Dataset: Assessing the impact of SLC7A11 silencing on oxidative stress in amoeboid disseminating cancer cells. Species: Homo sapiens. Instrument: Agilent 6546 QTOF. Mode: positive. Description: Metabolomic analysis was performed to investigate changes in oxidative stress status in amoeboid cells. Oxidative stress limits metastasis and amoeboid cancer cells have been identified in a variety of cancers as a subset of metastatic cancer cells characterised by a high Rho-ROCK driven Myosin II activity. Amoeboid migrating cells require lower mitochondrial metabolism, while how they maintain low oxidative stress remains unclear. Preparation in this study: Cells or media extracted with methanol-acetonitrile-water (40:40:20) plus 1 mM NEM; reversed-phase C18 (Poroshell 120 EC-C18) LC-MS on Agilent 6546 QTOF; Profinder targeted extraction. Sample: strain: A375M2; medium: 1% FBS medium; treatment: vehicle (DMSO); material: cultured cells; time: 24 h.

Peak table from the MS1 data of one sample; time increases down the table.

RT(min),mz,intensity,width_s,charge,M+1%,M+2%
3.57,160.132,3.2e4,5,-,-,-
3.57,708.076,3.1e4,5,1,34,-
3.57,281.123,2.9e4,5,1,15,-
3.57,130.085,1.5e4,5,-,-,-
3.57,524.055,1.4e4,6,1,27,-
3.57,119.034,1.3e4,6,-,-,-
3.57,465.982,1.1e4,6,-,-,-
3.57,371.226,1.1e4,5,-,-,-
3.57,152.056,1.0e4,4,-,-,-
3.57,410.274,8.3e3,5,-,-,-
3.57,702.066,8.2e3,5,1,32,-
3.57,361.181,7.8e3,4,-,-,-
3.57,612.258,7.8e3,4,-,-,-
3.57,766.033,7.6e3,5,-,-,-
3.57,466.010,7.4e3,6,-,-,-
3.57,110.070,6.9e3,6,-,-,-
3.57,170.116,6.8e3,4,-,-,-
3.57,199.106,6.6e3,4,-,-,-
3.57,405.206,6.5e3,4,-,-,-
3.57,370.049,5.8e3,8,-,-,-
3.57,171.148,5.8e3,5,-,-,-
3.57,178.085,5.8e3,7,-,-,-
3.57,228.169,5.7e3,5,-,-,-
3.57,101.059,5.5e3,4,-,-,-
3.57,303.237,5.2e3,6,-,-,-
3.57,370.279,5.2e3,6,-,-,-
3.59,115.122,2.7e4,6,-,-,-
3.59,235.117,1.8e4,4,-,-,-
3.59,250.092,1.8e4,7,-,-,-
3.59,428.284,1.3e4,6,1,26,-
3.59,297.227,1.2e4,5,-,-,-
3.59,181.096,1.2e4,5,-,-,-
3.59,266.184,1.1e4,5,-,-,-
3.59,298.095,1.1e4,5,-,-,-
3.59,293.193,1.0e4,10,-,-,-
3.59,158.117,9.0e3,7,-,-,-
3.59,828.034,8.9e3,6,1,28,-
3.59,226.154,8.7e3,6,-,-,-
3.59,806.050,8.4e3,5,1,35,-
3.59,323.242,8.0e3,5,-,-,-
3.59,494.295,7.8e3,6,-,-,-
3.59,110.096,7.1e3,5,-,-,-
3.59,418.240,6.9e3,6,-,-,-
3.59,602.001,6.3e3,5,-,-,-
3.59,475.298,5.9e3,5,-,-,-
3.59,580.015,5.3e3,6,-,-,-
3.60,316.122,2.3e4,5,1,15,-
3.60,294.140,2.2e4,6,1,17,-
3.60,150.054,1.4e4,7,-,-,-
3.60,255.132,9.7e3,5,-,-,-
3.60,141.138,9.7e3,6,-,-,-
3.60,249.083,7.3e3,5,-,-,-
3.60,123.116,7.0e3,5,-,-,-
3.60,311.243,7.0e3,5,-,-,-
3.60,122.059,6.9e3,7,-,-,-
3.62,229.153,9.5e3,6,-,-,-
3.62,330.200,8.4e3,7,-,-,-
3.64,170.080,2.8e4,6,1,10,-
3.64,142.947,6.7e3,19,-,-,-
3.64,248.148,6.4e3,5,-,-,-
3.64,137.046,5.7e3,8,-,-,-
3.65,241.153,2.9e4,7,1,16,-
3.65,106.064,2.1e4,6,-,-,-
3.65,485.356,1.2e4,6,1,32,-
3.65,123.067,1.1e4,6,-,-,-
3.65,339.200,9.8e3,7,1,23,-
3.65,178.992,6.4e3,9,-,-,-
3.65,446.080,5.8e3,7,-,-,-
3.65,378.958,5.8e3,5,-,-,-
3.67,200.973,2.2e4,8,-,-,-
3.67,320.931,7.2e3,8,-,-,-
3.67,138.065,5.7e3,6,-,-,-
3.69,152.944,2.9e4,8,-,-,-
3.69,164.929,2.5e4,17,-,-,-
3.69,162.973,1.7e4,7,-,-,-
3.69,241.117,1.6e4,11,1,21,-
3.69,158.153,1.6e4,8,1,13,-
3.69,130.097,1.0e4,8,-,-,-
3.69,322.147,7.9e3,7,-,-,-
3.69,206.054,5.7e3,22,-,-,-
3.69,230.957,5.6e3,6,-,-,-
3.70,136.966,1.7e4,19,-,-,-
3.70,214.944,1.4e4,9,-,-,-
3.70,154.941,1.0e4,8,-,-,-
3.70,216.977,8.2e3,19,-,-,-
3.70,237.133,6.3e3,7,-,-,-
3.70,198.966,5.8e3,16,-,-,-
3.70,123.940,5.5e3,8,-,-,-
3.72,138.963,1.1e4,18,-,-,-
3.72,130.049,6.5e3,13,-,-,-
3.77,203.051,7.9e3,23,-,-,-
3.79,212.973,1.5e4,13,-,-,-
3.79,162.049,1.2e4,15,-,-,-
3.79,190.991,6.0e3,13,-,-,-
3.79,341.109,5.6e3,10,-,-,-
3.80,195.002,6.5e3,8,-,-,-
3.82,401.047,5.6e3,11,-,-,-
3.84,136.930,3.1e4,31,-,-,-
3.84,379.056,7.4e3,9,-,-,-
3.84,121.943,7.4e3,18,-,-,-
3.85,214.980,1.5e4,18,1,23,-
3.87,118.085,1.2e4,20,-,-,-
3.87,242.915,6.6e3,34,-,-,-
3.87,120.953,5.7e3,28,-,-,-
3.97,241.999,1.3e4,21,1,12,-
3.97,102.942,7.1e3,18,-,-,-
4.04,302.891,5.1e3,13,-,-,-
4.05,246.933,6.4e3,14,-,-,-
4.10,129.138,3.1e4,8,1,9,-
4.10,112.111,2.7e4,7,-,-,-
4.10,214.917,2.0e4,18,-,-,-
4.10,196.906,1.2e4,21,-,-,-
4.10,203.221,1.1e4,8,-,-,-
4.10,236.898,8.3e3,17,-,-,-
4.14,220.018,2.0e4,6,-,-,-
4.14,170.011,1.2e4,8,-,-,-
4.14,182.962,1.1e4,9,-,-,-
4.14,128.985,8.0e3,3,-,-,-
4.14,343.232,7.1e3,6,-,-,-
4.14,352.909,5.2e3,6,-,-,-
4.15,214.153,2.6e4,4,1,12,-
4.15,254.184,2.0e4,10,1,18,-
4.15,134.978,1.8e4,5,-,-,-
4.15,115.122,1.5e4,4,-,-,-
4.15,176.946,1.4e4,4,-,-,-
4.15,292.956,1.4e4,5,-,-,-
4.15,218.938,1.2e4,6,-,-,-
4.15,188.988,1.2e4,5,-,-,-
4.15,351.993,1.1e4,4,-,-,-
4.15,160.981,9.6e3,7,-,-,-
4.15,139.023,9.5e3,7,-,-,-
4.15,109.991,9.5e3,19,-,-,-
4.15,340.268,8.8e3,9,1,23,-
4.15,132.956,8.8e3,5,-,-,-
4.15,182.963,8.7e3,9,-,-,-
4.15,138.973,7.7e3,4,-,-,-
4.15,252.143,7.2e3,6,-,-,-
4.15,330.927,6.8e3,7,-,-,-
4.15,116.967,6.8e3,6,-,-,-
4.15,173.011,6.5e3,6,-,-,-
4.15,304.014,6.4e3,7,-,-,-
4.15,100.990,5.2e3,7,-,-,-
4.17,236.997,3.3e4,6,-,-,-
4.17,385.072,2.7e4,5,1,14,-
4.17,232.978,2.2e4,5,-,-,-
4.17,106.064,1.7e4,7,-,-,-
4.17,330.011,1.5e4,5,-,-,-
4.17,192.997,1.3e4,6,-,-,-
4.17,102.090,1.2e4,6,-,-,-
4.17,314.206,1.2e4,7,-,-,-
4.17,123.067,9.6e3,5,-,-,-
4.17,258.978,9.3e3,6,-,-,-
4.17,331.013,9.2e3,5,-,-,-
4.17,368.971,8.8e3,6,-,-,-
4.17,167.018,8.2e3,5,-,-,-
4.17,254.997,7.8e3,4,-,-,-
4.17,144.101,6.9e3,6,-,-,-
4.17,486.043,5.9e3,5,-,-,-
4.17,428.008,5.8e3,5,1,43,-
4.17,406.943,5.6e3,6,-,-,-
4.17,214.010,5.5e3,6,-,-,-
4.17,105.044,5.3e3,6,-,-,-
4.17,123.116,5.2e3,6,-,-,-
4.19,406.027,1.8e4,5,-,-,-
4.19,258.108,1.7e4,10,-,-,-
4.19,423.006,1.6e4,5,-,-,-
4.19,118.085,1.5e4,6,-,-,-
4.19,105.000,1.4e4,5,-,-,-
4.19,138.065,1.1e4,6,-,-,-
4.19,281.123,1.0e4,7,-,-,-
4.19,407.028,1.0e4,4,-,-,-
4.19,241.078,8.5e3,6,-,-,-
4.19,389.048,8.3e3,7,-,-,-
4.19,195.002,7.6e3,7,-,-,-
4.19,230.980,7.5e3,6,-,-,-
4.19,110.070,7.3e3,7,-,-,-
4.19,444.987,7.1e3,4,-,-,-
4.19,451.002,5.7e3,5,-,-,-
4.19,100.010,5.5e3,4,-,-,-
4.19,531.021,5.3e3,5,-,-,-
4.20,405.025,2.3e4,6,-,-,-
4.20,241.153,2.0e4,8,1,17,-
4.20,503.022,1.7e4,6,-,-,-
4.20,465.064,1.6e4,4,-,-,-
4.20,400.118,1.4e4,5,-,-,-
4.20,509.039,1.4e4,6,-,-,-
4.20,464.061,1.4e4,6,-,-,-
4.20,248.030,1.0e4,5,-,-,-
4.20,635.133,9.3e3,5,1,26,-
4.20,111.007,9.2e3,5,-,-,-
4.20,186.021,7.9e3,5,-,-,-
4.20,230.988,7.3e3,5,-,-,-
4.20,487.046,7.2e3,4,-,-,-
4.20,255.132,7.0e3,6,-,-,-
4.20,629.116,6.9e3,4,-,-,-
4.20,775.064,6.4e3,5,-,-,-
4.20,235.118,6.4e3,6,-,-,-
4.20,781.082,6.1e3,4,-,-,-
4.20,124.990,5.7e3,6,-,-,-
4.20,448.085,5.4e3,6,-,-,-
